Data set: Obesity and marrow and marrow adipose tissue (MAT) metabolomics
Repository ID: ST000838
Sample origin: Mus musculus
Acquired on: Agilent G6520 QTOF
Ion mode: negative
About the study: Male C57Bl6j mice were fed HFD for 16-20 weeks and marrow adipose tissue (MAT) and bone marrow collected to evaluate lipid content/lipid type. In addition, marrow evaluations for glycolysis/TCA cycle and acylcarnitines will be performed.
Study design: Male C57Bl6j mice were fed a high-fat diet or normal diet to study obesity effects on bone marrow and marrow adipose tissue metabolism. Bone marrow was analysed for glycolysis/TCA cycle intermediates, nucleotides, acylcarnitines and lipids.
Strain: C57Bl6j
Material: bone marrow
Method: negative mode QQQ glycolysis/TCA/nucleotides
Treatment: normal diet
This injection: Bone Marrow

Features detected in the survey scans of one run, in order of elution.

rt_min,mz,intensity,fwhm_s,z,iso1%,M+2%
18.99,708.355,1.2e3,7,-,-,-
18.99,998.894,1.2e3,10,1,47,-
19.00,96.970,4.0e3,9,-,-,-
19.00,991.101,3.0e3,9,-,-,-
19.00,368.837,2.2e3,11,-,-,-
19.00,296.877,1.6e3,8,-,-,-
19.00,472.818,1.5e3,11,-,-,-
19.00,707.786,1.4e3,9,-,-,-
19.00,436.833,1.3e3,8,-,-,-
19.00,374.848,1.3e3,7,-,-,-
19.07,346.057,2.4e3,5,-,-,-
19.07,323.032,1.7e3,5,-,-,-
19.07,174.041,1.4e3,4,-,-,-
19.07,611.145,1.1e3,8,-,-,-
19.09,133.013,1.2e3,8,-,-,-
19.14,825.746,1.2e3,4,-,-,-
19.14,470.812,1.1e3,11,-,-,-
19.14,284.269,1.1e3,34,-,-,-
19.15,168.991,1.1e3,47,-,-,-
19.17,586.772,2.6e3,26,-,-,-
19.17,134.926,1.4e3,29,-,-,-
19.17,492.793,1.2e3,28,-,-,-
19.19,368.837,2.6e3,21,-,-,-
19.19,588.744,1.8e3,23,-,-,-
19.20,488.795,1.6e3,28,-,-,-
19.20,207.070,1.3e3,32,-,-,-
19.22,291.033,1.5e3,28,-,-,-
19.22,496.797,1.1e3,26,-,-,-
19.24,466.814,3.7e3,27,-,-,-
19.24,570.799,2.3e3,27,-,-,-
19.24,472.821,2.0e3,27,-,-,-
19.27,374.847,2.4e3,27,-,-,-
19.27,237.904,1.2e3,18,-,-,-
19.27,550.783,1.1e3,23,-,-,-
19.29,214.893,4.4e3,27,-,-,-
19.29,78.960,2.7e3,29,-,-,-
19.29,175.947,1.1e3,29,-,-,-
19.30,428.858,3.4e3,27,-,-,-
19.30,372.841,2.0e3,27,-,-,-
19.30,255.914,1.1e3,12,-,-,-
19.32,252.925,3.0e3,29,-,-,-
19.32,312.884,2.6e3,28,-,-,-
19.32,356.860,2.5e3,27,-,-,-
19.32,156.936,2.3e3,19,-,-,-
19.32,548.817,1.6e3,28,-,-,-
19.32,564.791,1.6e3,26,-,-,-
19.32,316.883,1.3e3,18,-,-,-
19.32,708.700,1.2e3,28,-,-,-
19.33,294.884,1.1e3,23,-,-,-
19.35,452.808,4.9e3,27,-,-,-
19.35,434.864,3.5e3,27,-,-,-
19.35,554.812,1.2e3,13,-,-,-
19.37,296.880,4.0e3,24,-,-,-
19.37,572.765,2.5e3,27,-,-,-
19.37,416.842,1.2e3,12,-,-,-
19.38,316.878,1.7e3,21,-,-,-
19.38,576.765,1.1e3,25,-,-,-
19.40,556.786,1.4e3,26,-,-,-
19.40,592.749,1.1e3,21,-,-,-
19.42,554.802,1.2e3,9,-,-,-
19.43,394.848,2.8e3,27,1,13,16
19.43,454.831,2.3e3,13,-,-,-
19.43,158.927,1.8e3,28,-,-,-
19.43,332.882,1.7e3,26,-,-,-
19.43,318.874,1.1e3,7,-,-,-
19.45,436.829,4.8e3,25,-,-,-
19.45,336.888,4.4e3,27,-,-,-
19.45,412.882,1.9e3,26,-,-,-
19.45,470.817,1.3e3,17,-,-,-
19.47,376.840,1.2e3,25,-,-,-
19.50,474.812,2.5e3,20,-,-,-
19.50,291.080,1.1e3,5,-,-,-
19.53,699.182,1.0e3,6,-,-,-
19.55,579.986,5.0e3,5,-,-,-
19.55,595.963,4.8e3,6,1,16,-
19.55,346.058,2.8e3,8,-,-,-
19.55,229.047,1.9e3,7,-,-,-
19.55,501.987,1.8e3,5,-,-,-
19.55,460.031,1.2e3,5,-,-,-
19.55,256.237,1.2e3,34,-,-,-
19.55,731.895,1.2e3,4,-,-,-
19.57,440.030,4.6e3,6,-,-,-
19.57,247.057,3.9e3,7,-,-,-
19.57,275.090,3.3e3,6,1,14,-
19.57,519.994,3.2e3,5,-,-,-
19.57,617.944,1.9e3,7,-,-,-
19.57,679.160,1.7e3,7,1,33,-
19.57,1088.173,1.5e3,4,-,-,-
19.57,317.102,1.4e3,6,-,-,-
19.57,883.030,1.4e3,5,-,-,-
19.57,779.351,1.3e3,6,-,-,-
19.57,601.971,1.1e3,5,-,-,-
19.58,763.067,4.6e3,5,1,24,-
19.58,747.093,4.2e3,5,-,-,-
19.58,380.050,4.1e3,5,-,-,-
19.58,384.035,3.8e3,5,-,-,-
19.58,400.009,3.2e3,4,-,-,-
19.58,1073.157,2.0e3,4,-,-,-
19.58,749.063,1.6e3,5,1,45,-
19.58,150.042,1.4e3,4,-,-,-
19.58,868.019,1.3e3,5,-,-,-
19.58,435.986,1.1e3,6,-,-,-
19.60,420.012,2.2e3,6,-,-,-
19.60,486.978,1.2e3,14,-,-,-
19.62,133.015,1.1e3,11,-,-,-
19.67,1058.150,1.6e3,9,-,-,-
19.68,386.998,1.5e3,12,-,-,-
19.68,447.018,1.3e3,6,-,-,-
19.73,637.118,4.9e3,7,-,-,-
19.73,504.984,4.0e3,8,1,22,-
19.73,755.036,3.9e3,8,1,17,-
19.73,267.075,2.9e3,8,-,-,-
19.73,1103.080,2.9e3,5,1,28,23
19.73,135.032,2.8e3,8,-,-,-
19.73,502.997,2.6e3,10,-,-,-
19.73,719.053,2.2e3,8,-,-,-
19.73,427.009,1.6e3,8,-,-,-
19.73,1087.102,1.6e3,5,-,-,-
19.73,853.005,1.5e3,12,-,-,-
19.73,737.046,1.3e3,7,-,-,-
19.75,739.055,2.0e3,8,-,-,-
19.75,420.974,1.9e3,5,-,-,-
19.75,422.969,1.1e3,10,-,-,-
19.75,771.003,1.1e3,8,-,-,-
19.82,771.288,1.9e3,7,1,33,-
19.82,442.957,1.3e3,14,-,-,-
19.88,298.072,1.0e3,6,-,-,-
19.90,1067.548,2.7e3,13,-,-,-
19.90,1067.296,2.2e3,17,2,92,-
19.90,1068.047,1.5e3,16,-,-,-
19.90,1067.049,1.2e3,15,-,-,-
19.93,662.161,3.0e3,9,-,-,-
19.93,489.282,1.9e3,10,-,-,-
19.95,306.079,4.5e3,61,-,-,-
19.95,330.578,1.7e3,8,-,-,-
19.95,281.249,1.3e3,10,-,-,-
19.95,258.924,1.2e3,9,-,-,-
19.96,283.266,4.5e3,57,-,-,-
20.00,852.416,1.1e3,10,2,86,-
20.00,195.812,1.1e3,56,-,-,-
20.01,601.014,2.3e3,8,-,-,-
20.01,616.985,1.9e3,9,-,-,-
20.01,463.271,1.6e3,55,-,-,-
20.03,940.926,2.8e3,9,2,99,-
20.06,210.933,2.5e3,34,-,-,-
20.06,746.340,2.0e3,17,2,73,-
20.06,275.021,1.6e3,12,-,-,-
20.08,898.130,1.3e3,13,-,-,-
20.10,290.970,2.5e3,7,-,-,-
20.10,1147.592,1.3e3,17,1,45,-
20.10,462.273,1.2e3,34,-,-,-
20.11,1147.922,1.3e3,14,1,26,-
20.13,234.921,2.3e3,32,-,-,-
20.13,173.959,1.0e3,54,-,-,-
20.15,325.021,1.8e3,32,-,-,-
20.15,279.235,1.0e3,64,-,-,-
20.16,175.044,4.0e3,56,-,-,-
20.16,281.251,1.5e3,45,-,-,-
20.16,503.276,1.4e3,10,-,-,-
20.16,258.922,1.3e3,21,1,26,-
20.21,247.043,2.2e3,36,-,-,-
20.21,781.843,1.1e3,8,2,69,-
20.25,461.272,3.2e3,56,-,-,-
20.25,515.285,1.1e3,15,-,-,-
20.26,272.003,1.4e3,12,-,-,-
20.28,336.900,1.6e3,55,-,-,-
20.28,503.279,1.6e3,55,-,-,-
20.30,288.911,3.4e3,32,-,-,-
20.30,791.829,1.7e3,9,2,87,-
20.30,258.924,1.7e3,5,-,-,-
20.30,162.840,1.6e3,55,-,-,-
20.31,233.926,1.7e3,34,-,-,-
20.31,345.092,1.1e3,30,-,-,-
20.31,470.259,1.1e3,35,-,-,-
20.33,310.904,1.6e3,32,-,-,-
20.35,742.072,2.3e3,8,1,23,-
20.35,287.914,1.5e3,30,-,-,-
20.35,284.270,1.3e3,57,-,-,-
20.35,339.035,1.1e3,20,-,-,-
20.36,444.243,1.2e3,31,-,-,-
20.38,487.286,4.3e3,56,-,-,-
20.38,620.024,1.6e3,12,1,31,-
20.38,134.896,1.1e3,7,-,-,-
20.40,207.071,1.4e3,58,-,-,-
20.41,154.946,3.1e3,53,-,-,-
20.43,800.074,2.7e3,8,3,114,-
20.45,160.843,1.6e3,55,-,-,-
20.46,372.974,2.8e3,10,-,-,-
20.46,293.999,1.9e3,9,-,-,-
20.46,411.080,1.5e3,10,-,-,-
20.48,173.006,2.4e3,6,-,-,-
20.48,407.283,1.7e3,56,-,-,-
20.48,116.026,1.1e3,10,-,-,-
20.50,800.070,2.4e3,14,1,60,-
20.50,147.031,1.4e3,11,-,-,-
20.51,931.914,1.4e3,13,-,-,-
20.55,108.903,1.4e3,52,-,-,-
20.55,931.417,1.3e3,13,2,67,-
20.55,197.809,1.2e3,60,-,-,-
20.56,620.608,1.6e3,10,3,105,-
